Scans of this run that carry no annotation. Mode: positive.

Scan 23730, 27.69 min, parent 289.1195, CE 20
```
50.9167 11%
55.9323 76%
95.0469 60%
100.9433 11%
121.8346 11%
151.1540 11%
159.0315 44%
166.9556 34%
175.1111 54%
177.8083 11%
181.0844 11%
187.9416 11%
226.0349 11%
242.1148 11%
289.1185 100%
```

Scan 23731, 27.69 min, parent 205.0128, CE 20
```
59.0508 100%
70.9561 90%
83.0178 17%
112.1283 17%
127.0664 17%
185.1081 17%
```

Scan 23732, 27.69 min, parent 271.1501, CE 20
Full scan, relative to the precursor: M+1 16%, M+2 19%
```
53.0470 18%
53.9021 18%
56.9631 18%
95.1298 18%
139.0732 18%
160.8465 18%
191.8923 18%
194.9481 100%
200.9965 82%
207.1323 18%
224.9020 18%
235.1034 18%
254.2447 78%
```

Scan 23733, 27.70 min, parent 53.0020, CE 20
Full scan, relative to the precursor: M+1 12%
```
45.8821 100%
```

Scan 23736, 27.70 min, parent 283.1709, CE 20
```
43.3273 7%
45.0336 100%
45.7014 29%
51.9948 31%
54.3716 7%
55.0539 27%
55.2841 7%
55.9380 27%
56.9631 7%
57.0687 79%
60.5187 7%
62.4301 21%
79.0519 44%
89.0539 56%
150.0761 49%
161.9570 27%
176.9015 28%
257.9742 7%
```

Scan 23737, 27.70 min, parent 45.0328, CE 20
```
45.0512 100%
```

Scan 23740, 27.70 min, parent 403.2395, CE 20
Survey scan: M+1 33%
```
55.9336 67%
101.9628 30%
108.1417 30%
115.8620 30%
123.8379 30%
163.8585 30%
192.9388 30%
217.1817 30%
223.2269 30%
233.8663 30%
244.9231 30%
262.8082 30%
274.1961 30%
287.9233 30%
315.6960 30%
317.7772 30%
327.9721 30%
368.1811 30%
392.2297 30%
403.2451 100%
```

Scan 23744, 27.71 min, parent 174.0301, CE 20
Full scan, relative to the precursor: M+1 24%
```
53.5588 100%
58.8696 100%
61.6759 100%
77.1259 100%
106.2055 100%
117.9795 100%
126.3199 100%
141.6952 100%
143.1959 100%
159.5872 100%
159.7600 100%
```

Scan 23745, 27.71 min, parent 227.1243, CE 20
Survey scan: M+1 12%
```
45.0336 69%
53.0368 100%
72.0126 9%
101.0602 9%
```

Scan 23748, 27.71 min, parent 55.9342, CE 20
```
40.2882 100%
```

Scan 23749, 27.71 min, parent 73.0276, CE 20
```
55.9332 100%
58.2442 9%
```

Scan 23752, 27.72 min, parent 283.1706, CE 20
```
41.0378 50%
43.0554 50%
45.0327 100%
46.0642 62%
54.2280 10%
57.0689 49%
59.2368 10%
61.8439 10%
66.7789 10%
67.7974 10%
74.5853 10%
78.2925 10%
78.7884 10%
80.6209 10%
94.0705 48%
133.0816 27%
136.9274 45%
156.9770 58%
162.9748 50%
224.9256 10%
225.1803 29%
241.1740 40%
```

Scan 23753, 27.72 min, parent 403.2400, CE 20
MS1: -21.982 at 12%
```
52.9829 8%
93.8952 8%
120.8927 8%
136.0505 46%
145.9626 8%
174.1886 8%
191.7900 8%
200.0415 8%
203.7576 8%
239.9090 8%
283.0106 8%
302.3135 8%
375.3633 8%
398.9538 8%
403.2369 100%
```

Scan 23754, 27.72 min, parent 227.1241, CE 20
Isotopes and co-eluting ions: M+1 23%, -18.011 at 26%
```
51.9900 17%
69.0686 100%
107.9228 17%
121.0621 91%
129.1585 17%
148.1584 17%
186.9345 59%
```

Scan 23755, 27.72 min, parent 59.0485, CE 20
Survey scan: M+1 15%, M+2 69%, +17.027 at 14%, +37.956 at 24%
```
42.8898 90%
50.3553 90%
53.3015 90%
56.2512 100%
```

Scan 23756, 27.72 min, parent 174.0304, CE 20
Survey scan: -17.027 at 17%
```
42.3644 17%
44.8825 17%
51.7387 17%
57.3778 17%
57.4576 17%
58.9526 100%
65.8242 17%
69.1291 17%
91.9273 17%
95.8717 17%
113.2612 17%
120.5059 17%
```

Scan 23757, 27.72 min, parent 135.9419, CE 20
```
40.4550 18%
49.8369 18%
50.4155 18%
62.5679 18%
63.7118 18%
70.0008 18%
71.9327 100%
72.1300 18%
76.5968 18%
95.2771 18%
112.7967 18%
121.2697 18%
```

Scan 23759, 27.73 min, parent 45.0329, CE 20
```
41.0268 100%
```

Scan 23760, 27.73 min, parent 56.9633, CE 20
```
42.5713 100%
49.8458 90%
```

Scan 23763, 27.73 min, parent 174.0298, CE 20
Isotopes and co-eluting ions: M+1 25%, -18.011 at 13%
```
44.9912 100%
46.9916 20%
52.4193 20%
60.3061 20%
60.9857 91%
62.4809 20%
85.7115 20%
93.8206 20%
114.4654 20%
155.7370 20%
```

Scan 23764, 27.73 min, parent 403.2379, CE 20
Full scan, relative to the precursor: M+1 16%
```
49.0005 9%
159.0020 9%
206.1337 9%
229.2219 9%
241.1913 9%
291.0038 9%
341.1033 9%
376.1981 9%
383.0269 9%
403.2381 100%
```

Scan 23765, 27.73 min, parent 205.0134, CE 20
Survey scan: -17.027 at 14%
```
44.9205 26%
44.9902 100%
49.0742 26%
56.9395 94%
81.0137 26%
82.0810 26%
97.1177 26%
146.0500 26%
164.9588 26%
```

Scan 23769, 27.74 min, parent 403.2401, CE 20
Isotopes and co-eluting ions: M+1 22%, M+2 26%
```
53.0562 23%
86.0232 23%
131.9890 23%
141.1569 23%
196.0778 23%
207.0916 23%
257.0511 23%
260.8093 23%
269.9677 23%
273.7071 23%
289.2744 23%
300.1476 23%
331.4024 23%
348.2230 23%
352.3412 23%
364.9372 23%
369.2223 23%
382.2952 23%
403.2461 100%
```

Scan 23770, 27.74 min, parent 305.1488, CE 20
```
63.9203 82%
140.1429 82%
168.1597 82%
169.1312 82%
179.8766 82%
223.7579 82%
237.8879 82%
251.0986 82%
269.0363 82%
269.8670 82%
272.0013 82%
286.8495 82%
305.1499 100%
```

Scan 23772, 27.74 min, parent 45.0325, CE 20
```
43.2612 100%
```

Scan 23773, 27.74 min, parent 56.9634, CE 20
```
51.5174 100%
54.4946 100%
```

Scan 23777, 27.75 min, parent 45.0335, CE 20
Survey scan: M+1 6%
```
41.7345 100%
42.8651 100%
```

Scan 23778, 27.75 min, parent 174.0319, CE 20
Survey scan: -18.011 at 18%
```
60.0720 100%
71.0952 100%
78.0229 100%
91.9047 100%
117.0221 100%
```

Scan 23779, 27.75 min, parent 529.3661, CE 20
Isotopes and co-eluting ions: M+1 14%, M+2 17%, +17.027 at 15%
```
41.9073 18%
45.0330 100%
48.0774 18%
95.9749 18%
163.1029 18%
173.0926 65%
177.1090 80%
179.7965 18%
222.2089 20%
276.0993 18%
303.8979 18%
323.1568 18%
326.2211 18%
357.1962 18%
359.2015 69%
363.3836 18%
366.3979 18%
373.0526 18%
378.9774 18%
448.0819 18%
452.1100 18%
459.5190 18%
```

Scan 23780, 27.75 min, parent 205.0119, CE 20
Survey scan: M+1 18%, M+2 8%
```
50.9403 100%
59.0229 100%
122.1558 100%
132.8607 100%
```

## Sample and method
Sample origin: Homo sapiens
MS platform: Bruker TIMS tof MS
Study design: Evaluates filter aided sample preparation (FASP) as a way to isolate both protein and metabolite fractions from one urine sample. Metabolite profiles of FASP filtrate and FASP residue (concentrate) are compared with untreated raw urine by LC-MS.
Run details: extract: untreated raw urine; material: urine; sample source: Urine; factor: Metabolite peak Area
Data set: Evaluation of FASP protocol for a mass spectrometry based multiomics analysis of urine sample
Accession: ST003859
